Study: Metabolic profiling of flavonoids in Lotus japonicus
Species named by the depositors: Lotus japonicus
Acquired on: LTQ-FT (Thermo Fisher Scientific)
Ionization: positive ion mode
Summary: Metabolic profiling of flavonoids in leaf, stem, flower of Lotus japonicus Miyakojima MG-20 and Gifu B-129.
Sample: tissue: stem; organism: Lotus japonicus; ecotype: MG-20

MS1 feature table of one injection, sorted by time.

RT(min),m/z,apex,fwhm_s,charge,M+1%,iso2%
35.07,556.2599,2.2e4,10,1,23,-
35.07,308.0005,2.1e4,16,1,15,-
35.07,539.2333,9.8e3,8,-,-,-
35.09,350.1444,3.1e4,11,-,-,-
35.09,561.2151,1.7e4,10,1,24,-
35.10,911.2803,2.0e4,10,1,51,-
35.10,669.2431,1.6e4,7,1,29,-
35.12,967.3431,2.3e4,9,1,46,15
35.14,249.2058,1.8e4,4,-,-,-
35.14,837.3422,8.4e3,8,1,41,-
35.17,247.0764,1.3e4,8,3,29,-
35.17,247.0747,1.0e4,7,3,37,-
35.19,271.1877,3.1e4,5,-,-,-
35.19,370.6083,2.1e4,9,2,36,-
35.19,381.6032,1.1e4,7,2,24,-
35.19,1049.3328,1.0e4,7,-,-,-
35.19,760.1968,9.6e3,6,2,92,-
35.20,410.6022,8.5e3,7,2,32,-
35.22,598.3430,3.0e4,8,1,25,-
35.22,473.1805,1.1e4,9,1,24,-
35.22,247.0772,9.6e3,8,3,35,-
35.22,546.2178,8.5e3,8,-,-,-
35.30,249.2059,1.6e4,10,-,-,-
35.30,457.2406,1.1e4,8,1,22,-
35.34,765.2229,2.8e4,9,1,47,-
35.34,800.2600,2.4e4,9,1,40,-
35.34,709.2333,1.8e4,48,-,-,-
35.34,805.2153,1.4e4,8,1,37,-
35.34,1129.3376,1.3e4,10,1,65,24
35.36,711.1761,3.5e4,8,1,37,-
35.37,372.1264,3.2e4,10,1,17,-
35.37,405.2079,8.7e3,29,2,37,-
35.39,235.1803,2.3e4,24,-,-,-
35.39,1003.3273,2.0e4,10,1,55,-
35.39,350.1396,1.4e4,9,1,16,-
35.39,1025.3091,9.3e3,7,1,37,-
35.39,562.3411,8.3e3,43,-,-,-
35.41,540.9465,1.1e4,14,-,-,-
35.49,271.1878,3.0e4,11,-,-,-
35.49,235.1803,2.2e4,10,1,21,-
35.49,609.2672,1.6e4,256,-,-,-
35.51,1219.3669,2.2e4,7,1,53,23
35.52,299.5963,2.0e4,10,2,60,-
35.52,618.1702,9.6e3,8,2,65,-
35.54,1059.2960,2.0e4,12,1,54,-
35.54,563.1756,1.4e4,10,1,30,-
35.57,309.9975,1.9e4,16,-,-,-
35.59,611.1604,1.6e4,9,1,37,-
35.59,1141.3723,1.3e4,8,1,60,-
35.59,597.1447,8.8e3,8,1,38,-
35.59,251.5943,8.4e3,10,2,40,-
35.61,899.2804,1.7e4,7,1,34,-
35.61,1065.3943,1.6e4,7,1,70,-
35.62,545.1992,2.8e4,9,1,23,-
35.62,1058.4221,1.5e4,8,1,51,-
35.62,269.1144,1.0e4,10,2,26,-
35.62,311.1277,8.3e3,9,-,-,-
35.62,341.1383,8.3e3,10,-,-,-
35.64,503.1821,2.8e4,10,-,-,-
35.64,1063.3773,2.6e4,8,1,57,-
35.64,309.9975,1.8e4,15,-,-,-
35.64,251.5957,1.6e4,8,2,21,-
35.66,249.2059,1.8e4,21,-,-,-
35.66,1129.4734,1.1e4,11,1,52,-
35.66,311.9946,8.3e3,43,-,-,-
35.67,703.1478,3.2e4,10,1,32,-
35.67,340.5832,1.6e4,8,2,31,-
35.67,552.2222,9.5e3,10,-,-,-
35.69,899.2945,1.4e4,7,1,48,27
35.71,308.0005,2.0e4,11,-,-,-
35.74,379.0999,3.6e4,11,1,19,-
35.74,482.2594,2.6e4,9,1,20,-
35.76,569.3201,1.1e4,8,1,28,-
35.76,460.0579,9.5e3,12,-,-,-
35.79,540.6121,1.2e4,40,-,-,-
35.81,1124.6361,1.2e4,163,-,-,-
35.81,598.3430,8.8e3,7,1,43,-
35.82,249.2058,1.8e4,14,-,-,-
35.82,304.6406,1.0e4,69,2,30,-
35.82,1074.3828,8.4e3,10,-,-,-
35.84,475.2172,1.4e4,10,1,27,-
35.86,457.2066,3.8e4,10,1,24,-
35.86,561.8393,1.3e4,94,-,-,-
35.89,760.3018,1.7e4,8,1,39,-
35.89,765.2568,1.5e4,8,1,31,-
35.89,611.2328,1.4e4,9,1,35,-
35.89,534.2114,1.2e4,53,-,-,-
35.89,492.2355,8.3e3,5,1,25,-
35.91,308.0004,1.9e4,9,-,-,-
35.92,568.2386,1.4e4,10,1,33,-
35.92,786.3385,1.1e4,8,1,38,-
35.96,573.1939,1.1e4,11,1,26,-
35.96,533.2015,1.0e4,9,-,-,-
35.99,309.9974,1.8e4,7,-,-,-
35.99,321.1078,1.0e4,10,-,-,-
36.01,413.6306,3.0e4,11,2,40,-
36.01,413.6260,1.3e4,10,2,38,-
36.02,433.1127,2.6e4,12,1,21,-
36.02,308.1160,9.0e3,9,-,-,-
36.07,378.0350,3.8e4,118,1,20,-
